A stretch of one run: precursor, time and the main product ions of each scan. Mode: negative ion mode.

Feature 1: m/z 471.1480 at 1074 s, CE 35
* 341.104/100
* 425.013/3

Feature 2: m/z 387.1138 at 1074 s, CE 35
* 341.167/100

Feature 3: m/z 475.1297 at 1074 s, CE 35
* 456.989/100
* 385.077/31
* 345.206/20
* 438.851/16
* 343.396/14
* 344.145/14
* 381.142/12
* 190.958/12
* 342.081/9
* 301.323/9

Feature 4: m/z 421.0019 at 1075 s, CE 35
* 190.960/100
* 316.904/8
* 403.017/7
* 375.063/5
* 291.075/4

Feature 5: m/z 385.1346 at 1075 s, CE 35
* 339.171/100

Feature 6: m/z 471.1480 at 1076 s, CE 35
* 341.156/100
* 425.111/2

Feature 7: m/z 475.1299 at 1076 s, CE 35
* 456.955/100
* 371.022/38
* 413.020/31
* 345.153/28
* 403.216/21
* 270.245/19
* 341.354/17
* 343.040/16
* 431.078/15
* 385.176/9

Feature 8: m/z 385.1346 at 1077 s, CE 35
* 339.163/100

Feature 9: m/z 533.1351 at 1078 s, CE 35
* 435.963/100
* 341.922/30
* 358.401/27
* 399.269/24
* 516.257/10
* 497.666/7
* 402.826/7
* 417.896/7
* 491.029/7

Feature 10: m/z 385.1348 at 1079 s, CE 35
* 339.238/100

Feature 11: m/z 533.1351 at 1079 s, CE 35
* 341.832/100
* 435.882/89
* 446.114/27
* 448.798/21
* 364.832/21
* 308.177/12
* 281.074/9

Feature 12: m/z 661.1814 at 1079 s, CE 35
* 629.373/100
* 471.223/57
* 585.332/54
* 643.223/24
* 513.367/18
* 619.159/11
* 567.498/9
* 601.373/9
* 453.055/8
* 495.287/7

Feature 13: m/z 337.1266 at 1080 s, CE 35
* 129.053/100
* 290.960/66
* 293.120/31
* 318.886/6
* 277.270/6
* 244.977/5
* 321.052/5
* 295.232/3
* 155.024/3
* 216.923/3

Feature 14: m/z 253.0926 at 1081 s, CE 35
* 207.011/100
* 209.101/44
* 235.024/42
* 190.965/22
* 133.061/15
* 224.741/12
* 161.167/11
* 136.958/9
* 96.862/8
* 86.894/6

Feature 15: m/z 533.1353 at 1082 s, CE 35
* 435.949/100
* 341.840/69
* 192.194/33
* 309.168/31
* 491.220/24
* 238.018/16
* 445.834/13
* 457.519/12
* 454.531/10
* 386.192/10

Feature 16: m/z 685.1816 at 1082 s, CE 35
* 667.200/100
* 625.337/43
* 521.157/9
* 581.426/7
* 538.896/7
* 303.210/6
* 321.295/5
* 641.316/5
* 638.901/5
* 343.039/4

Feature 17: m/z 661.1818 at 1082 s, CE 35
* 629.279/100
* 471.273/87
* 643.411/34
* 585.349/33
* 601.523/16
* 567.173/13
* 619.320/13
* 513.228/10
* 435.218/6
* 569.147/6

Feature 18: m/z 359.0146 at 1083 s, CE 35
* 191.044/100
* 313.066/38
* 299.147/5
* 110.888/4
* 315.167/4
* 340.918/3

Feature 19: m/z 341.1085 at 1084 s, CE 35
* 179.008/100
* 143.006/21
* 160.992/12
* 112.903/9
* 118.939/6
* 130.882/6
* 101.027/5
* 173.050/4
* 295.041/3
* 208.145/3

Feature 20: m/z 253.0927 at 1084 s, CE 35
* 206.988/100
* 234.970/35
* 209.060/21
* 165.096/11
* 136.984/10
* 193.022/9
* 166.902/8
* 233.193/7
* 180.896/4
* 132.979/3

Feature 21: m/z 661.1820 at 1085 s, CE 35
* 629.329/100
* 471.232/78
* 585.351/38
* 643.241/23
* 619.174/19
* 513.279/16
* 601.469/9
* 453.181/6
* 617.317/4
* 429.238/4

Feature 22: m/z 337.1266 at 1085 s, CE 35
* 129.006/100
* 291.197/63
* 275.186/13
* 244.948/11
* 293.190/8
* 285.256/7
* 277.089/6
* 319.100/5
* 246.945/5
* 201.160/5

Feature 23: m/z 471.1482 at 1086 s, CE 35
* 341.153/100
* 342.220/16

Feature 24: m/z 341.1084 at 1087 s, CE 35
* 179.038/100
* 142.989/27
* 160.951/25
* 112.999/21
* 118.948/21
* 131.006/9
* 101.027/8
* 294.998/5
* 208.057/5
* 125.019/5

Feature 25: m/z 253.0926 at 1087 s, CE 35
* 207.029/100
* 208.979/10
* 191.090/7
* 234.967/7
* 162.952/6
* 88.899/5
* 133.046/5
* 124.889/3
* 86.950/3
* 168.020/2

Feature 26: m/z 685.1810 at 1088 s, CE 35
* 667.179/100
* 625.256/49
* 521.314/32
* 581.197/15
* 539.286/14
* 303.075/10
* 437.120/9
* 555.238/9
* 345.268/8
* 321.075/7

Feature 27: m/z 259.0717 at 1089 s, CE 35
* 128.900/100
* 212.917/5
* 241.020/3

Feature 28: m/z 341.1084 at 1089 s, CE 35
* 178.933/100
* 142.994/28
* 161.017/20
* 119.068/17
* 112.895/15
* 208.102/6
* 173.002/6
* 100.870/5
* 125.023/5
* 130.952/4

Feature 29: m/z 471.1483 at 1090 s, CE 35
* 341.198/100
* 342.194/15

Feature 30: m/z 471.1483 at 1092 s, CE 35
* 341.134/100
* 342.167/18

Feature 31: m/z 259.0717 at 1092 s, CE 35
* 128.932/100
* 213.031/6
* 241.045/4
* 175.107/2

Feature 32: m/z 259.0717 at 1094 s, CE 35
* 128.944/100
* 241.055/6
* 213.016/6

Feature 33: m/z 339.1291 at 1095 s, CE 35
* 207.110/100
* 160.953/7
* 293.068/4
* 100.956/3
* 233.154/2

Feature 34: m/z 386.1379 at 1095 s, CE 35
* 340.193/100
* 298.024/8
* 339.164/5

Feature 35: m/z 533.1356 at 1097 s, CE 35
* 191.075/100
* 486.956/61
* 403.300/34
* 486.299/22
* 369.178/21

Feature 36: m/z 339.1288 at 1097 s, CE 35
* 207.110/100
* 160.992/10
* 293.199/3
* 129.039/2
* 320.945/2

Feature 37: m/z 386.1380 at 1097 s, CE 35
* 340.193/100
* 339.201/8

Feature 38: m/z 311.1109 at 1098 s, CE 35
* 128.934/100
* 265.009/6
* 267.040/2
* 181.036/2

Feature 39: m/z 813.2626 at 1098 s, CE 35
* 421.142/100
* 677.331/69
* 471.133/63

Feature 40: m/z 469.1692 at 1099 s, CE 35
* 339.125/100
* 423.154/16
* 385.279/15
* 425.258/13
* 321.020/6
* 383.241/5
* 370.905/4
* 332.972/4
* 313.068/4
* 261.228/3

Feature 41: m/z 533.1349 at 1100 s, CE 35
* 191.104/100
* 449.359/61
* 402.940/47
* 411.109/25
* 458.888/17
* 445.252/12
* 461.314/11
* 443.243/11
* 350.228/10

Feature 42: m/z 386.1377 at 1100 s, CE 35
* 340.254/100
* 339.258/11
* 298.029/5

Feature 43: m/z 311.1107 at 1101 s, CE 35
* 128.950/100
* 264.984/7
* 175.025/3
* 182.828/2
* 181.217/2

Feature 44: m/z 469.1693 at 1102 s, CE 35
* 339.133/100
* 384.785/21
* 425.324/12
* 422.896/11
* 301.145/7
* 383.192/7
* 287.291/5
* 451.205/4
* 376.825/4
* 321.038/3

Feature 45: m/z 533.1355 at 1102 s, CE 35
* 191.033/100
* 357.174/59
* 402.863/55
* 430.188/42
* 515.032/28
* 401.220/21
* 283.227/19
* 497.699/17
* 487.437/10
* 351.185/9

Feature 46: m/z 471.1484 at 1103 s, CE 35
* 343.220/100
* 342.289/91
* 341.308/45
* 427.090/30
* 325.072/10
* 387.125/7
* 299.255/6
* 304.987/5
* 339.354/4
* 302.174/4

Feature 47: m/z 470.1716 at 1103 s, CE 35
* 341.294/100
* 340.285/81
* 339.315/55
* 423.955/31
* 376.161/25
* 374.028/15
* 426.151/14
* 386.334/13
* 451.770/11
* 406.918/10

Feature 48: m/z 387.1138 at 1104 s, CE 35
* 341.106/100

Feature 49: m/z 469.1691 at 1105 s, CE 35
* 339.290/100
* 422.827/12
* 383.240/9
* 385.031/8
* 241.108/5
* 408.859/4
* 451.247/4
* 317.059/3
* 432.739/2
* 286.932/2

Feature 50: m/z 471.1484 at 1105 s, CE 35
* 343.248/100
* 342.166/89
* 427.106/42
* 341.107/27
* 429.204/10
* 383.267/10
* 269.085/9
* 388.986/7
* 453.291/6
* 369.321/5

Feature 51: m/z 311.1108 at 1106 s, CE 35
* 128.950/100
* 265.139/9
* 293.030/6
* 175.058/4

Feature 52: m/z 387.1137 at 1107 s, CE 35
* 341.145/100

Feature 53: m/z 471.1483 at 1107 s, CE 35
* 341.159/100
* 424.962/20
* 387.051/7

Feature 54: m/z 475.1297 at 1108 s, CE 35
* 383.135/100
* 429.073/79
* 132.910/50
* 457.194/38
* 293.051/36
* 294.180/33
* 343.062/27
* 339.086/26
* 385.122/21
* 294.929/18

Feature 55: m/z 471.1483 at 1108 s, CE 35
* 342.261/100
* 341.222/66
* 343.166/41
* 427.000/32
* 384.813/13
* 324.944/8
* 387.329/7
* 455.939/5
* 455.311/5
* 429.169/5

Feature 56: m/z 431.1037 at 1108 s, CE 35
* 341.215/100
* 333.080/95
* 385.105/42
* 300.884/28
* 138.912/19
* 191.018/13
* 413.233/12
* 245.020/10
* 303.018/10
* 343.281/9

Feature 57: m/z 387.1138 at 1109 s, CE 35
* 341.189/100
* 340.568/10

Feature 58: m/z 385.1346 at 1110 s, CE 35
* 339.187/100

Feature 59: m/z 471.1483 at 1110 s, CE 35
* 341.145/100
* 425.073/21
* 387.122/12

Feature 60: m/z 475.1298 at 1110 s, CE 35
* 455.377/100
* 132.929/87
* 341.168/81
* 457.116/66
* 429.869/48
* 344.216/45
* 312.929/45
* 383.246/43
* 245.051/31
* 407.418/21

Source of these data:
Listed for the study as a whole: Petroselinum crispum, blank sample
Instrument: LTQ-FT (Thermo Fisher Scientific)
Sample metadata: cultivar: Paramount; treatment: cultivation shelf grown, 15N labeled; organism: Petroselinum crispum
Dataset: LC-MS analysis of parsley
